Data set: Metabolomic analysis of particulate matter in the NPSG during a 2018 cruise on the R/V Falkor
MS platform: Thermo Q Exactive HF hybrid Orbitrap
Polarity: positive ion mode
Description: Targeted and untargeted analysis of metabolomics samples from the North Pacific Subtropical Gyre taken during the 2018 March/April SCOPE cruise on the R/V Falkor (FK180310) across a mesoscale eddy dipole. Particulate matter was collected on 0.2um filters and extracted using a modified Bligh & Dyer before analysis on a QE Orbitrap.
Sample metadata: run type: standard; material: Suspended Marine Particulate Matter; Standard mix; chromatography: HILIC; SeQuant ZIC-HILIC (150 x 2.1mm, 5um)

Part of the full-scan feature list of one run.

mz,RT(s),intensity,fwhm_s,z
196.097,494,4.3e4,17,-
74.531,494,4.0e4,9,-
500.948,494,3.9e4,8,-
209.154,495,4.4e4,10,-
89.060,495,4.0e4,9,-
242.223,496,4.8e4,27,-
220.118,496,4.6e4,35,-
223.021,496,3.5e4,10,-
394.007,496,5.3e4,33,-
256.263,496,4.6e4,44,-
257.102,496,4.1e4,23,-
74.033,496,4.0e4,10,-
150.103,496,3.9e4,6,-
199.181,496,3.6e4,7,-
287.149,496,3.2e4,11,-
98.060,497,7.1e4,367,-
222.149,497,6.7e4,20,-
501.914,497,6.1e4,26,-
427.104,497,5.1e4,8,-
227.311,497,4.3e4,20,-
149.060,497,4.1e4,34,-
117.068,498,1.0e5,11,-
278.084,498,5.1e4,9,-
244.118,498,4.5e4,40,-
223.096,498,4.0e4,24,-
310.186,498,3.8e4,9,-
251.164,498,3.5e4,8,-
244.191,498,3.3e4,5,-
219.019,499,6.2e4,10,-
115.059,499,5.8e4,11,-
261.120,499,4.7e4,7,-
284.988,499,4.6e4,23,-
222.091,499,3.7e4,4,-
424.104,500,7.7e4,11,-
226.108,500,4.7e4,26,-
157.028,500,4.4e4,12,-
313.044,501,5.1e4,8,-
259.118,501,5.0e4,34,-
302.196,501,4.8e4,52,-
138.055,501,4.4e4,7,-
149.133,501,4.0e4,7,-
294.155,501,3.9e4,14,-
152.047,501,3.3e4,8,-
123.964,502,6.0e4,28,-
163.075,502,5.5e4,23,-
239.164,502,4.8e4,23,-
247.167,502,4.7e4,10,-
102.067,502,4.4e4,22,-
112.040,502,4.4e4,25,-
165.128,502,4.3e4,21,-
112.084,502,3.6e4,15,-
130.967,503,6.8e4,53,-
151.148,503,4.9e4,13,-
177.091,503,4.4e4,11,-
232.984,503,4.2e4,5,-
394.243,503,3.2e4,7,-
299.149,504,4.9e4,11,-
143.011,504,4.5e4,11,-
315.180,504,4.5e4,18,-
316.175,504,4.4e4,35,-
499.951,504,3.8e4,7,-
172.133,505,4.6e4,9,-
280.175,505,3.5e4,8,-
302.160,506,5.4e4,32,-
105.066,506,4.4e4,14,-
101.028,506,4.3e4,11,-
119.069,506,3.7e4,4,-
341.196,506,3.7e4,14,-
114.055,506,3.4e4,4,-
199.133,506,3.1e4,10,-
275.091,507,7.0e4,183,-
183.160,507,5.0e4,28,-
500.949,507,4.7e4,9,-
153.102,507,4.7e4,21,-
542.940,507,4.4e4,11,-
269.175,507,4.3e4,14,-
354.978,507,4.1e4,24,-
285.133,507,3.9e4,12,-
137.060,507,3.4e4,13,-
85.077,508,6.1e4,37,-
173.081,508,4.8e4,18,-
84.045,508,3.7e4,11,-
142.048,508,3.6e4,7,-
115.557,509,9.9e4,102,-
98.978,511,5.6e4,7,-
246.134,511,4.4e4,37,-
354.051,511,3.6e4,9,-
167.154,512,3.9e4,19,-
60.058,512,3.9e4,8,-
144.052,513,5.1e4,79,-
168.102,513,4.9e4,46,-
198.149,513,4.0e4,8,-
122.689,514,5.6e4,7,-
135.066,514,4.9e4,13,-
149.060,514,4.3e4,23,-
152.128,514,4.2e4,5,-
227.091,514,4.1e4,8,-
223.021,514,3.8e4,7,-
177.127,514,5.2e4,42,-
123.394,514,4.8e4,7,-
